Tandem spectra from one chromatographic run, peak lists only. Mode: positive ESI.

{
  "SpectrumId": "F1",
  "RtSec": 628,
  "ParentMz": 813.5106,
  "mz_array": [813.5126, 519.2919, 535.2839, 259.2090, 612.4757, 335.2572, 520.2992, 810.9862, 536.2850, 336.2673],
  "intensity_array": [1.000, 0.105, 0.037, 0.031, 0.031, 0.021, 0.016, 0.016, 0.015, 0.014]
}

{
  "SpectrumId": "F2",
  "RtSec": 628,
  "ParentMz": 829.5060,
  "mz_array": [829.5054, 743.4338, 744.4387, 519.2935, 811.4997, 465.2131, 745.4329, 335.2577, 825.9656, 313.2741],
  "intensity_array": [1.000, 0.838, 0.279, 0.127, 0.120, 0.082, 0.071, 0.066, 0.053, 0.049]
}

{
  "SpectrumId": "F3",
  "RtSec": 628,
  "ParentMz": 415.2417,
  "mz_array": [406.2360, 406.7414, 335.1910, 317.1748, 333.1706, 415.2409, 373.2163, 177.0081, 121.0987, 373.7184],
  "intensity_array": [1.000, 0.534, 0.390, 0.302, 0.253, 0.191, 0.139, 0.137, 0.135, 0.104]
}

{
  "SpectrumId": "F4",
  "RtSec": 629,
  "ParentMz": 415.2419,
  "mz_array": [406.2377, 406.7386, 335.1885, 333.1730, 317.1807, 276.1281, 373.2115, 351.1808, 336.1933, 407.2374],
  "intensity_array": [1.000, 0.365, 0.253, 0.199, 0.122, 0.083, 0.083, 0.074, 0.064, 0.064]
}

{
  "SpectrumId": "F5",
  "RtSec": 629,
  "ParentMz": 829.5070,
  "mz_array": [743.4320, 829.5095, 744.4377, 811.4986, 519.2909, 465.2118, 745.4266, 825.9650, 335.2567, 520.2963],
  "intensity_array": [1.000, 0.925, 0.441, 0.138, 0.117, 0.088, 0.083, 0.076, 0.062, 0.056]
}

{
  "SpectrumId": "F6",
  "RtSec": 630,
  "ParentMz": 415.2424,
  "mz_array": [406.2384, 406.7393, 335.1888, 333.1744, 317.1780, 373.2154, 351.1860, 259.2089, 135.1129, 407.2383],
  "intensity_array": [1.000, 0.368, 0.271, 0.236, 0.192, 0.178, 0.170, 0.096, 0.094, 0.087]
}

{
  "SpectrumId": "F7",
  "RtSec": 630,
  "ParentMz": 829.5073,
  "mz_array": [829.5038, 743.4335, 744.4405, 465.2149, 519.2900, 827.4847, 825.9769, 811.4992, 507.4000, 581.3843],
  "intensity_array": [1.000, 0.973, 0.464, 0.199, 0.174, 0.143, 0.093, 0.083, 0.068, 0.062]
}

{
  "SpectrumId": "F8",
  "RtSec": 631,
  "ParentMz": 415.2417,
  "mz_array": [406.2367, 406.7383, 335.1902, 317.1776, 407.2424, 333.1741, 415.2410, 407.7408, 158.9931, 318.1829],
  "intensity_array": [1.000, 0.513, 0.351, 0.182, 0.135, 0.134, 0.109, 0.089, 0.080, 0.065]
}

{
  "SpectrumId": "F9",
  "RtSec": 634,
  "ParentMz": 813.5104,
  "mz_array": [813.5110, 447.7321, 519.2992, 613.4902, 241.1803, 710.7766, 202.0706, 639.0148, 488.7754, 755.8621],
  "intensity_array": [1.000, 0.143, 0.133, 0.123, 0.120, 0.104, 0.101, 0.101, 0.097, 0.097]
}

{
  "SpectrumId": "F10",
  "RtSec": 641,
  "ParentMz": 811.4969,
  "mz_array": [811.4957, 519.2933, 807.5164, 533.2783, 809.5278, 808.5359, 335.2644, 533.7133, 806.9227, 275.2034],
  "intensity_array": [1.000, 0.073, 0.067, 0.049, 0.046, 0.041, 0.040, 0.027, 0.027, 0.027]
}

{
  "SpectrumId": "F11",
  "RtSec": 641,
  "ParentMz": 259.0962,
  "mz_array": [259.0988, 205.0514, 229.0469, 252.9667, 235.8911, 253.8885, 236.8828, 216.9309, 189.0529, 245.9119],
  "intensity_array": [1.000, 0.282, 0.282, 0.282, 0.241, 0.194, 0.190, 0.185, 0.181, 0.167]
}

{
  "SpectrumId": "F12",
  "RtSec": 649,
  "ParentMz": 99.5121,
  "mz_array": [97.0088, 88.0044, 78.9992, 96.0127],
  "intensity_array": [1.000, 0.288, 0.161, 0.153]
}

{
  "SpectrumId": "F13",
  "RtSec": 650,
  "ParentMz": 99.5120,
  "mz_array": [97.0065, 88.0031, 88.9974, 92.9469, 79.0017, 97.9997],
  "intensity_array": [1.000, 0.969, 0.381, 0.227, 0.206, 0.165]
}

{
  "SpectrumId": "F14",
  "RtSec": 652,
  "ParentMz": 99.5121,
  "mz_array": [97.0084, 97.0273, 88.9999, 88.0055],
  "intensity_array": [1.000, 0.228, 0.203, 0.163]
}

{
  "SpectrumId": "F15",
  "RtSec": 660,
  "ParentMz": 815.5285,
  "mz_array": [815.5320, 813.5092, 535.2897, 614.4788, 243.0897, 706.8266, 519.3007, 514.0502, 521.3022, 654.5149],
  "intensity_array": [1.000, 0.784, 0.194, 0.084, 0.070, 0.061, 0.057, 0.047, 0.046, 0.046]
}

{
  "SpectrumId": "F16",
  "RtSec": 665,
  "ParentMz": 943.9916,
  "mz_array": [943.9959, 275.2121, 817.8984, 277.2172, 121.0993, 607.5167, 783.3074, 363.1269, 737.5503, 838.0475],
  "intensity_array": [1.000, 0.164, 0.141, 0.129, 0.121, 0.113, 0.109, 0.102, 0.102, 0.102]
}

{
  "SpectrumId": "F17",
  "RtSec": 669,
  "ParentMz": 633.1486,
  "mz_array": [633.1490, 223.0636, 371.0896, 357.0620, 373.1019, 227.0372, 299.0700, 288.0062, 630.8608, 447.1130],
  "intensity_array": [1.000, 0.056, 0.056, 0.055, 0.054, 0.049, 0.040, 0.039, 0.033, 0.030]
}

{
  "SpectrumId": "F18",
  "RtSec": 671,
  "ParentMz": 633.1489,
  "mz_array": [633.1483, 200.1180, 223.0692, 381.0435, 523.6690, 358.0770, 631.2018, 280.0264, 161.0931, 254.9746],
  "intensity_array": [1.000, 0.148, 0.145, 0.103, 0.100, 0.098, 0.092, 0.090, 0.087, 0.082]
}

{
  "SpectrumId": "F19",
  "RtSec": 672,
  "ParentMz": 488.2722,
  "mz_array": [488.2711, 317.1784, 335.1917, 335.2627, 349.1561, 318.1833, 177.0023, 313.2737, 279.0305, 277.1438],
  "intensity_array": [1.000, 0.286, 0.221, 0.114, 0.065, 0.058, 0.053, 0.045, 0.044, 0.043]
}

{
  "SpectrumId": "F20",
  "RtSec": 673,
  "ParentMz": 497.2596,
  "mz_array": [335.1471, 332.1556, 335.2600, 337.1501, 367.1512, 495.7534, 91.0402, 281.0956, 85.0282, 174.9941],
  "intensity_array": [1.000, 0.488, 0.354, 0.288, 0.267, 0.249, 0.235, 0.232, 0.225, 0.221]
}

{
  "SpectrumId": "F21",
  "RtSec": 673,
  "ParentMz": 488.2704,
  "mz_array": [488.2742, 335.1887, 317.1815, 336.1889, 318.1807, 335.2553, 349.1683, 127.0414, 177.0005, 189.0086],
  "intensity_array": [1.000, 0.454, 0.138, 0.089, 0.063, 0.058, 0.049, 0.037, 0.036, 0.033]
}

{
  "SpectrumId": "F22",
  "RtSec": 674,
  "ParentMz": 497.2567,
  "mz_array": [335.1566, 336.1543, 279.0900, 225.0426, 461.2949, 332.1445, 497.2607, 353.2739, 91.0398, 296.1640],
  "intensity_array": [1.000, 0.349, 0.202, 0.194, 0.174, 0.167, 0.151, 0.147, 0.140, 0.140]
}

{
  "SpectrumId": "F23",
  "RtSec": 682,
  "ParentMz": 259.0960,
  "mz_array": [259.0966, 205.0537, 80.9475, 135.1149, 199.0710, 190.0616, 234.8937, 191.0573, 252.9510, 177.0570],
  "intensity_array": [1.000, 0.247, 0.123, 0.123, 0.111, 0.107, 0.107, 0.103, 0.099, 0.095]
}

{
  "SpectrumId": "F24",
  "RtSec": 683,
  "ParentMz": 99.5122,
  "mz_array": [97.0085, 88.0052, 74.9340],
  "intensity_array": [1.000, 0.389, 0.221]
}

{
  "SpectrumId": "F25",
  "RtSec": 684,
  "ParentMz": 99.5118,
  "mz_array": [97.0094, 88.0036, 89.0002, 88.0277],
  "intensity_array": [1.000, 0.270, 0.270, 0.159]
}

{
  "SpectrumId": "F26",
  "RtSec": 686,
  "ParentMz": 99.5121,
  "mz_array": [97.0094, 98.0049, 88.0035, 96.9825],
  "intensity_array": [1.000, 0.373, 0.353, 0.153]
}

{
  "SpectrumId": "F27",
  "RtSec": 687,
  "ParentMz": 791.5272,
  "mz_array": [791.5329, 535.3002, 497.3030, 185.0463, 229.2008, 591.4927, 590.4844, 533.4366, 184.0858, 317.2217],
  "intensity_array": [1.000, 0.046, 0.042, 0.039, 0.037, 0.033, 0.028, 0.027, 0.027, 0.026]
}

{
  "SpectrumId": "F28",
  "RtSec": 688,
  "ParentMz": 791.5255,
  "mz_array": [791.5242, 535.2889, 497.3047, 621.3010, 277.2170, 339.2764, 333.2449, 95.0822, 261.2215, 589.4532],
  "intensity_array": [1.000, 0.142, 0.109, 0.084, 0.058, 0.057, 0.048, 0.041, 0.038, 0.038]
}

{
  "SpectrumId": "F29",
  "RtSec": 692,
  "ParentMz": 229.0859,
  "mz_array": [229.0879, 90.9783, 119.9734, 158.0726, 163.9664, 175.0387, 162.0686, 186.0701, 159.0750, 184.8700],
  "intensity_array": [1.000, 0.103, 0.093, 0.085, 0.085, 0.082, 0.070, 0.066, 0.062, 0.056]
}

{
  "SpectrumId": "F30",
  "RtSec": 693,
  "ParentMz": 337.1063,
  "mz_array": [337.1058, 333.8642, 95.0829, 283.2786, 296.3214, 333.0186, 282.2838, 306.8695, 252.1247, 101.0718],
  "intensity_array": [1.000, 0.143, 0.088, 0.088, 0.085, 0.085, 0.081, 0.081, 0.077, 0.070]
}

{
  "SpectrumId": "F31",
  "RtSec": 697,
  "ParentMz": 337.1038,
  "mz_array": [337.1045, 289.8579, 121.1008, 95.0838, 298.0908, 313.8593, 204.8918, 80.9464, 307.0184, 320.8940],
  "intensity_array": [1.000, 0.124, 0.116, 0.112, 0.097, 0.093, 0.089, 0.085, 0.085, 0.085]
}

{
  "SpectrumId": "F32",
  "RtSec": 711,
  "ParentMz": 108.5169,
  "mz_array": [108.5137, 98.0123, 95.5091, 89.4412],
  "intensity_array": [1.000, 0.560, 0.542, 0.475]
}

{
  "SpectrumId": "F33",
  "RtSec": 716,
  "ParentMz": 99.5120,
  "mz_array": [97.0075, 98.0067, 88.0053, 96.8731, 92.9509],
  "intensity_array": [1.000, 0.107, 0.096, 0.093, 0.078]
}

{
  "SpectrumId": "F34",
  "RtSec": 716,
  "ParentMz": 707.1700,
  "mz_array": [707.1702, 431.0949, 225.0593, 190.9018, 297.0853, 118.1303, 223.0624, 260.0488, 266.9968, 385.8857],
  "intensity_array": [1.000, 0.070, 0.068, 0.064, 0.052, 0.050, 0.050, 0.050, 0.048, 0.046]
}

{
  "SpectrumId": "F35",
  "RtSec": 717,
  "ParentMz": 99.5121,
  "mz_array": [97.0023, 91.0102, 88.0034],
  "intensity_array": [1.000, 0.976, 0.619]
}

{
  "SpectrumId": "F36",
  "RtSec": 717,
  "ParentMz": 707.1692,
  "mz_array": [707.1670, 372.1013, 301.0648, 137.1094, 577.5099, 373.0990, 348.7924, 305.2129, 329.1325, 374.0007],
  "intensity_array": [1.000, 0.073, 0.057, 0.054, 0.054, 0.047, 0.046, 0.045, 0.043, 0.043]
}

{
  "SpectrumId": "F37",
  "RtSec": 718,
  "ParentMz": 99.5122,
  "mz_array": [88.0043, 98.0099, 97.0019, 92.9484, 89.0023],
  "intensity_array": [1.000, 0.960, 0.653, 0.427, 0.373]
}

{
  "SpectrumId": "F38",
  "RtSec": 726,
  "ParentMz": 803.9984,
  "mz_array": [800.5286, 804.0017, 497.3099, 801.5227, 335.2542, 799.5235, 520.2967, 521.3005, 335.1535, 498.3072],
  "intensity_array": [1.000, 0.818, 0.249, 0.248, 0.208, 0.202, 0.113, 0.109, 0.101, 0.087]
}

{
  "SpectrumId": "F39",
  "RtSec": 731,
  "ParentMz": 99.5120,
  "mz_array": [97.0082, 88.0014, 89.0001],
  "intensity_array": [1.000, 0.257, 0.152]
}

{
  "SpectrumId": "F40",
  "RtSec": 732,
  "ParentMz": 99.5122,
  "mz_array": [97.0093, 88.0030, 83.0870, 98.0050],
  "intensity_array": [1.000, 0.460, 0.290, 0.180]
}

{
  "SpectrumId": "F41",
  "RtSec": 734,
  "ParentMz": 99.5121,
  "mz_array": [97.0100, 88.0067, 98.0079, 92.9468, 74.9347],
  "intensity_array": [1.000, 0.354, 0.236, 0.218, 0.136]
}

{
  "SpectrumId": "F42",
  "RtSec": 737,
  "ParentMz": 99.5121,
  "mz_array": [97.0100, 88.9853, 83.0829, 88.0027, 98.0037],
  "intensity_array": [1.000, 0.194, 0.136, 0.110, 0.099]
}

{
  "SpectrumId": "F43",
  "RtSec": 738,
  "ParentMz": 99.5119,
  "mz_array": [97.0083, 88.0085, 88.0409, 78.9956],
  "intensity_array": [1.000, 0.765, 0.313, 0.209]
}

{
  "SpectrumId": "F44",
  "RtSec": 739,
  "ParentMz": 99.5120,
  "mz_array": [97.0099, 98.0071, 88.0026, 80.9391],
  "intensity_array": [1.000, 0.493, 0.433, 0.120]
}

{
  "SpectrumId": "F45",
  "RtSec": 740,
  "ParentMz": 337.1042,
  "mz_array": [337.1036, 288.8580, 113.0259, 83.0825, 133.9710, 85.1017, 207.1011, 152.1135, 334.9070, 335.1670],
  "intensity_array": [1.000, 0.145, 0.115, 0.102, 0.086, 0.082, 0.079, 0.072, 0.072, 0.069]
}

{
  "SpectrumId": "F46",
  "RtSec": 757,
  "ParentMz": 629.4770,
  "mz_array": [629.4722, 317.2034, 373.2419, 190.8994, 313.2690, 626.3671, 626.1445, 343.2127, 354.3114, 287.8797],
  "intensity_array": [1.000, 0.164, 0.141, 0.107, 0.105, 0.082, 0.078, 0.076, 0.076, 0.067]
}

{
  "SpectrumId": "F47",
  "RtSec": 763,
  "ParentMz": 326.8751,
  "mz_array": [279.9068, 261.8961, 228.8912, 158.9622, 283.9008, 251.9131, 239.0727, 263.8896, 284.9067, 165.1709],
  "intensity_array": [1.000, 0.425, 0.283, 0.274, 0.274, 0.251, 0.215, 0.187, 0.169, 0.160]
}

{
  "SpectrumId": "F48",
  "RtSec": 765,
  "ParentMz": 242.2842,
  "mz_array": [242.2811, 189.0495, 201.9751, 195.1084, 230.8703, 107.9650, 90.9765, 178.9619, 122.0924, 220.8451],
  "intensity_array": [1.000, 0.218, 0.161, 0.137, 0.109, 0.102, 0.095, 0.095, 0.088, 0.084]
}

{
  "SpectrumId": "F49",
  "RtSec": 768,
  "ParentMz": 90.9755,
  "mz_array": [83.6725, 90.9788, 88.0021, 88.5060, 79.0012],
  "intensity_array": [1.000, 0.577, 0.519, 0.519, 0.385]
}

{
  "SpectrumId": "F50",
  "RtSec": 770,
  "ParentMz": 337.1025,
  "mz_array": [337.1034, 335.2305, 192.0715, 330.8911, 321.2957, 119.9608, 247.0923, 165.0673, 185.8890, 226.9467],
  "intensity_array": [1.000, 0.128, 0.121, 0.117, 0.100, 0.085, 0.082, 0.075, 0.050, 0.050]
}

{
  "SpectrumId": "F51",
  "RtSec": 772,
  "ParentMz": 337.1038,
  "mz_array": [337.1063, 335.2215, 135.1217, 214.0527, 171.0825, 173.1252, 297.3335, 244.0568, 294.1241, 288.8597],
  "intensity_array": [1.000, 0.098, 0.087, 0.080, 0.076, 0.076, 0.073, 0.058, 0.047, 0.044]
}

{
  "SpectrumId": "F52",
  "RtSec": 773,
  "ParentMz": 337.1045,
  "mz_array": [337.1031, 208.9154, 167.9238, 180.9239, 130.0343, 95.0836, 335.2521, 138.9011, 288.8874, 327.1856],
  "intensity_array": [1.000, 0.127, 0.121, 0.106, 0.096, 0.075, 0.075, 0.071, 0.068, 0.068]
}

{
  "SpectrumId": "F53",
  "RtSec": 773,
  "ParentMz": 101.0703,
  "mz_array": [101.0698, 98.0042],
  "intensity_array": [1.000, 0.041]
}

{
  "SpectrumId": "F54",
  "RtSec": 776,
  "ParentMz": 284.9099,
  "mz_array": [261.8941, 279.9074, 228.8936, 243.8781, 263.8860, 283.2851, 233.9022, 210.8868, 251.9119, 217.8587],
  "intensity_array": [1.000, 0.410, 0.317, 0.273, 0.269, 0.234, 0.203, 0.185, 0.167, 0.163]
}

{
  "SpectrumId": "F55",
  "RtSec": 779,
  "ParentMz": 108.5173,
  "mz_array": [106.0134, 99.5120, 88.9997],
  "intensity_array": [1.000, 0.569, 0.466]
}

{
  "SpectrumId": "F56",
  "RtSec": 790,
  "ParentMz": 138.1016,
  "mz_array": [138.1006, 116.9650, 116.9788, 122.0159, 135.0941, 134.9798, 122.0693, 114.9078],
  "intensity_array": [1.000, 0.109, 0.109, 0.071, 0.071, 0.068, 0.061, 0.035]
}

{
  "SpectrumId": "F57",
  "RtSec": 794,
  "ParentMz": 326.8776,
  "mz_array": [90.9749, 279.9029, 190.8992, 158.9649, 261.8938, 256.8938, 284.8143, 262.8976, 243.8826, 184.8732],
  "intensity_array": [1.000, 0.448, 0.323, 0.306, 0.289, 0.254, 0.181, 0.172, 0.168, 0.155]
}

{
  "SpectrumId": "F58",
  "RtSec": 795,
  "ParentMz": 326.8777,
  "mz_array": [90.9764, 158.9614, 325.3294, 279.9081, 233.8990, 263.8912, 262.8926, 228.8976, 210.8780, 271.0934],
  "intensity_array": [1.000, 0.700, 0.459, 0.245, 0.214, 0.195, 0.191, 0.179, 0.171, 0.167]
}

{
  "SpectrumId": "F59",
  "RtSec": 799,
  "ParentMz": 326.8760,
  "mz_array": [90.9762, 158.9626, 261.8941, 279.9174, 281.9097, 211.0831, 235.8900, 210.8779, 207.0961, 325.3271],
  "intensity_array": [1.000, 0.638, 0.435, 0.232, 0.222, 0.203, 0.203, 0.164, 0.159, 0.159]
}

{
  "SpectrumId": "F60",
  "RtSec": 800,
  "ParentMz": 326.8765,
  "mz_array": [90.9772, 158.9648, 261.8962, 279.9041, 118.9703, 233.9029, 325.1856, 263.8894, 226.0579, 228.8893],
  "intensity_array": [1.000, 0.732, 0.577, 0.282, 0.273, 0.227, 0.186, 0.150, 0.146, 0.146]
}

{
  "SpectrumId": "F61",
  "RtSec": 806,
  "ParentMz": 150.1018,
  "mz_array": [150.1007, 140.0128, 80.9477, 111.0630, 110.0674, 135.0520, 120.0599],
  "intensity_array": [1.000, 0.111, 0.091, 0.091, 0.086, 0.070, 0.045]
}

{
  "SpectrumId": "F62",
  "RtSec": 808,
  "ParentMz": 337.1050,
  "mz_array": [337.1005, 297.3375, 295.1536, 164.0861, 125.0924, 90.9749, 217.1570, 279.1226, 98.9157, 224.2431],
  "intensity_array": [1.000, 0.122, 0.115, 0.111, 0.093, 0.086, 0.082, 0.079, 0.072, 0.068]
}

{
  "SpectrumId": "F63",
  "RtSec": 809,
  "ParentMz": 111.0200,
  "mz_array": [97.0095, 88.0040, 106.0122, 98.0077, 109.0182, 111.0196, 100.0145, 106.0808, 83.0436, 107.0108],
  "intensity_array": [1.000, 0.619, 0.363, 0.360, 0.227, 0.166, 0.151, 0.078, 0.058, 0.052]
}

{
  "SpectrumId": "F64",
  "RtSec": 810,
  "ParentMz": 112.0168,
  "mz_array": [97.0089, 106.0143, 98.0069, 88.0051, 101.0070, 109.0363, 108.0081, 99.0057, 107.0125, 110.0143],
  "intensity_array": [1.000, 0.823, 0.413, 0.382, 0.251, 0.124, 0.112, 0.109, 0.109, 0.102]
}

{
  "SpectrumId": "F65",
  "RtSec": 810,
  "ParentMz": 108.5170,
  "mz_array": [108.5172, 99.5175],
  "intensity_array": [1.000, 0.567]
}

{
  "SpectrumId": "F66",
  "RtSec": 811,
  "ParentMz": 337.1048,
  "mz_array": [337.1017, 290.1292, 249.9259, 283.1359, 150.9313, 297.3380, 216.8698, 269.1008, 291.8758, 266.0998],
  "intensity_array": [1.000, 0.098, 0.074, 0.071, 0.068, 0.068, 0.065, 0.065, 0.065, 0.056]
}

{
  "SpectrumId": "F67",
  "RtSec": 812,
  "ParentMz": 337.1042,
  "mz_array": [337.1066, 335.2148, 277.1412, 216.0722, 277.2837, 114.0916, 335.1536, 107.9545, 202.0399, 242.9098],
  "intensity_array": [1.000, 0.165, 0.073, 0.071, 0.071, 0.068, 0.068, 0.063, 0.058, 0.056]
}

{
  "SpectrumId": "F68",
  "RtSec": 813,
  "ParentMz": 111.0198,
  "mz_array": [97.0101, 88.0038, 106.0152, 78.9996, 98.0040, 100.0087, 89.0017, 107.0036, 87.0030, 100.9439],
  "intensity_array": [1.000, 0.382, 0.323, 0.142, 0.136, 0.126, 0.088, 0.075, 0.072, 0.064]
}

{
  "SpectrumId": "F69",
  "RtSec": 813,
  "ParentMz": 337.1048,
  "mz_array": [337.1068, 278.1905, 147.1722, 276.2318, 140.9757, 335.1291, 203.0894, 268.8469, 164.1034, 214.8607],
  "intensity_array": [1.000, 0.123, 0.100, 0.077, 0.074, 0.074, 0.071, 0.069, 0.066, 0.063]
}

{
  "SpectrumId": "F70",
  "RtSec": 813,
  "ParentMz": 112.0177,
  "mz_array": [97.0092, 98.0070, 88.0056, 107.0112, 106.0153, 110.0157, 109.0155, 90.9755, 99.0088, 108.0078],
  "intensity_array": [1.000, 0.836, 0.544, 0.420, 0.407, 0.354, 0.234, 0.137, 0.124, 0.102]
}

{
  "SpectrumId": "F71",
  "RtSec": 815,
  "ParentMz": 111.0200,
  "mz_array": [106.0139, 98.0067, 88.0033, 97.0083, 109.0177, 100.0128, 79.9948, 82.9384, 78.9996, 100.9552],
  "intensity_array": [1.000, 0.518, 0.498, 0.459, 0.286, 0.220, 0.122, 0.102, 0.094, 0.047]
}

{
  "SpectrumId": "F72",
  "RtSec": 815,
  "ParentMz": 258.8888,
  "mz_array": [90.9750, 217.0475, 229.0488, 189.0531, 257.2641, 188.0775, 156.1026, 252.9736, 227.0714, 152.0761],
  "intensity_array": [1.000, 0.127, 0.127, 0.098, 0.095, 0.091, 0.087, 0.084, 0.076, 0.069]
}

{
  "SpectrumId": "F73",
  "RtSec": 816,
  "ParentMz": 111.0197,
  "mz_array": [97.0088, 106.0138, 98.0051, 107.0118, 88.0022, 109.0187, 100.0194, 78.9996, 87.9141, 88.0555],
  "intensity_array": [1.000, 0.377, 0.361, 0.290, 0.244, 0.215, 0.112, 0.068, 0.068, 0.066]
}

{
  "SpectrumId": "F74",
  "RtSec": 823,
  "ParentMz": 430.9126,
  "mz_array": [226.9503, 90.9746, 158.9669, 294.9426, 428.1985, 428.3166, 225.0234, 264.9835, 190.9043, 314.1189],
  "intensity_array": [1.000, 0.305, 0.148, 0.119, 0.095, 0.095, 0.082, 0.080, 0.077, 0.071]
}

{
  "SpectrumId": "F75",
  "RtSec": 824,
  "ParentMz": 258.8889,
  "mz_array": [90.9765, 205.0531, 86.1028, 214.1326, 190.8818, 90.9559, 189.0164, 216.1253, 217.1152, 240.2775],
  "intensity_array": [1.000, 0.113, 0.096, 0.093, 0.086, 0.083, 0.083, 0.076, 0.073, 0.073]
}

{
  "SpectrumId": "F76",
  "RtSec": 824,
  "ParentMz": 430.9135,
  "mz_array": [226.9507, 90.9776, 428.7373, 294.9573, 158.9645, 428.2363, 321.0049, 226.9165, 227.0134, 429.1738],
  "intensity_array": [1.000, 0.342, 0.140, 0.135, 0.119, 0.107, 0.104, 0.086, 0.083, 0.083]
}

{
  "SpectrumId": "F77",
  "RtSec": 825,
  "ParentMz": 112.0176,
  "mz_array": [97.0080, 106.0134, 89.0015, 98.0079, 100.0156, 107.0079, 99.0060, 101.0103, 88.0041, 109.0208],
  "intensity_array": [1.000, 0.705, 0.473, 0.370, 0.247, 0.233, 0.219, 0.206, 0.199, 0.178]
}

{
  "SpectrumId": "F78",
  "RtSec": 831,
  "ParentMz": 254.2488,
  "mz_array": [184.8900, 97.0692, 81.0701, 215.1334, 212.2356, 215.0993, 227.9961, 201.1382, 213.2423, 240.1133],
  "intensity_array": [1.000, 0.365, 0.292, 0.281, 0.260, 0.260, 0.260, 0.240, 0.229, 0.208]
}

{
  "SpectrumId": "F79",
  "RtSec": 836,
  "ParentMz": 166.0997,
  "mz_array": [166.0993, 124.0862, 125.0809, 76.0043, 148.0848, 83.0544, 121.9638, 125.9828, 80.9482, 150.0491],
  "intensity_array": [1.000, 0.291, 0.180, 0.099, 0.094, 0.084, 0.053, 0.050, 0.048, 0.046]
}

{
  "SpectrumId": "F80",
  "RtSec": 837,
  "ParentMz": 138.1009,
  "mz_array": [138.1020, 81.0454, 96.0816, 80.9439],
  "intensity_array": [1.000, 0.073, 0.067, 0.059]
}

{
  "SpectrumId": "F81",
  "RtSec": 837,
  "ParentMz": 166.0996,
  "mz_array": [124.0847, 125.0827, 148.0828, 121.0873, 95.0805, 108.0794],
  "intensity_array": [1.000, 0.639, 0.407, 0.291, 0.163, 0.163]
}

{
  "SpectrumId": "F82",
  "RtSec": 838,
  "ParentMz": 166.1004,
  "mz_array": [124.0888, 125.0786, 80.9506, 125.0569, 109.0786, 83.0710, 120.9733, 122.0702, 84.9586, 83.0551],
  "intensity_array": [1.000, 0.860, 0.461, 0.258, 0.234, 0.188, 0.172, 0.172, 0.164, 0.156]
}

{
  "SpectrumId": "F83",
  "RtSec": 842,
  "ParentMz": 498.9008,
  "mz_array": [226.9498, 158.9634, 184.8909, 362.9269, 90.9753, 252.8784, 216.9267, 430.9882, 284.8193, 227.9522],
  "intensity_array": [1.000, 0.444, 0.356, 0.332, 0.258, 0.210, 0.197, 0.163, 0.136, 0.132]
}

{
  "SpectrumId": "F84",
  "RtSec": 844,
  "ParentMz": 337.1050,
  "mz_array": [337.1070, 277.1708, 191.0315, 188.0723, 111.1161, 261.1467, 141.0678, 190.8987, 188.9078, 269.1339],
  "intensity_array": [1.000, 0.114, 0.089, 0.080, 0.077, 0.074, 0.071, 0.064, 0.052, 0.046]
}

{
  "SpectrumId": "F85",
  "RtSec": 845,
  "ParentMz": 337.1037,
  "mz_array": [337.1002, 148.9342, 277.1220, 190.9005, 310.1146, 269.0683, 299.1226, 209.9127, 335.1846, 252.8354],
  "intensity_array": [1.000, 0.123, 0.097, 0.093, 0.082, 0.075, 0.075, 0.071, 0.071, 0.067]
}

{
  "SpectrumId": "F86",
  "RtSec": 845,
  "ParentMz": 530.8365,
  "mz_array": [226.9498, 158.9626, 90.9770, 362.9226, 128.9472, 190.8993, 246.0992, 486.9909, 296.9131, 301.0108],
  "intensity_array": [1.000, 0.505, 0.341, 0.205, 0.135, 0.125, 0.110, 0.110, 0.106, 0.106]
}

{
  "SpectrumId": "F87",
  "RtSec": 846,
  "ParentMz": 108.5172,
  "mz_array": [92.0494],
  "intensity_array": [1.000]
}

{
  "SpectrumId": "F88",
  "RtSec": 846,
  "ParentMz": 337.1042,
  "mz_array": [337.1065, 257.1275, 119.9515, 270.0005, 80.9499, 216.9200, 270.2461, 268.9591, 271.1276, 226.9504],
  "intensity_array": [1.000, 0.117, 0.099, 0.096, 0.092, 0.082, 0.078, 0.074, 0.071, 0.067]
}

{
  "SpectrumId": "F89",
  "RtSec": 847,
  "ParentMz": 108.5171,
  "mz_array": [108.0798, 107.9677],
  "intensity_array": [1.000, 0.460]
}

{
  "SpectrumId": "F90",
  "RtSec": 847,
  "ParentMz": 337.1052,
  "mz_array": [337.1003, 335.2235, 193.1965, 99.1159, 180.9173, 308.1465, 167.9224, 226.9527, 297.2932, 299.1299],
  "intensity_array": [1.000, 0.182, 0.129, 0.075, 0.073, 0.073, 0.067, 0.067, 0.064, 0.064]
}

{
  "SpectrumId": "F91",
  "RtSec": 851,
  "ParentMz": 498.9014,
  "mz_array": [226.9522, 90.9762, 158.9634, 362.9255, 320.8625, 311.2865, 226.9236, 261.1836, 260.0163, 308.8312],
  "intensity_array": [1.000, 0.614, 0.534, 0.333, 0.151, 0.125, 0.121, 0.117, 0.114, 0.114]
}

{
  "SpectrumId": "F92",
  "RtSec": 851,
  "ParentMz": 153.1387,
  "mz_array": [153.1389, 124.0854],
  "intensity_array": [1.000, 0.104]
}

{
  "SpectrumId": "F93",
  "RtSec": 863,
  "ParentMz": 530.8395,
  "mz_array": [226.9512, 158.9640, 90.9766, 362.9261, 226.8909, 376.8786, 211.9035, 80.9500, 200.9531, 170.9624],
  "intensity_array": [1.000, 0.431, 0.211, 0.135, 0.126, 0.108, 0.105, 0.090, 0.084, 0.081]
}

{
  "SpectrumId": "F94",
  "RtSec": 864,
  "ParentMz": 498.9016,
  "mz_array": [226.9522, 90.9760, 158.9620, 362.9110, 363.9265, 362.9472, 188.9541, 285.8331, 227.9541, 430.9170],
  "intensity_array": [1.000, 0.357, 0.343, 0.131, 0.117, 0.114, 0.093, 0.093, 0.090, 0.079]
}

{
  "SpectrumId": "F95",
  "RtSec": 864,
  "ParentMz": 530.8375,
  "mz_array": [226.9518, 362.9294, 158.9665, 324.9128, 140.9731, 527.9410, 450.9748, 90.9775, 156.0759, 216.9268],
  "intensity_array": [1.000, 0.223, 0.185, 0.116, 0.106, 0.103, 0.099, 0.089, 0.089, 0.089]
}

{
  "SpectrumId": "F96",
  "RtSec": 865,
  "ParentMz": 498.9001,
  "mz_array": [226.9524, 362.9252, 158.9635, 90.9754, 496.3865, 298.9688, 184.8832, 284.8145, 490.8159, 294.9383],
  "intensity_array": [1.000, 0.555, 0.505, 0.374, 0.113, 0.107, 0.094, 0.094, 0.071, 0.068]
}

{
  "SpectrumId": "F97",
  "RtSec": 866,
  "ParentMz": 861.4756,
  "mz_array": [861.4775, 583.2579, 605.2336, 606.2382, 329.0296, 323.1898, 226.9458, 583.1873, 270.9682, 584.2573],
  "intensity_array": [1.000, 0.145, 0.138, 0.054, 0.045, 0.034, 0.031, 0.028, 0.024, 0.023]
}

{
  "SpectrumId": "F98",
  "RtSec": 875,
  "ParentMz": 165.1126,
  "mz_array": [165.1113, 123.0769, 124.0876, 125.0812, 138.1044, 121.0887, 148.0875, 125.1049, 106.0639, 147.0927],
  "intensity_array": [1.000, 0.137, 0.098, 0.073, 0.056, 0.053, 0.050, 0.045, 0.040, 0.040]
}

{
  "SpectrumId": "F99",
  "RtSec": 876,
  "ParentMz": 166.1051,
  "mz_array": [166.1077, 148.0886, 125.0825, 124.0850, 149.0815, 83.0605, 151.1091, 127.0899, 146.0858, 84.0438],
  "intensity_array": [1.000, 0.286, 0.218, 0.188, 0.178, 0.125, 0.120, 0.108, 0.095, 0.078]
}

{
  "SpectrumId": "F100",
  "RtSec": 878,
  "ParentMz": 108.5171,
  "mz_array": [82.0219, 97.0084, 106.0154],
  "intensity_array": [1.000, 0.762, 0.619]
}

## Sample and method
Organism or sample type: Citrus sinensis
Acquired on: maXis 4G
Preparation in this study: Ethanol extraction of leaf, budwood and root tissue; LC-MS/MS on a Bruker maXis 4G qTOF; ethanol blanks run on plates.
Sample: material: Leaf; extract: ethanol; strain: Hamlin scion
Project: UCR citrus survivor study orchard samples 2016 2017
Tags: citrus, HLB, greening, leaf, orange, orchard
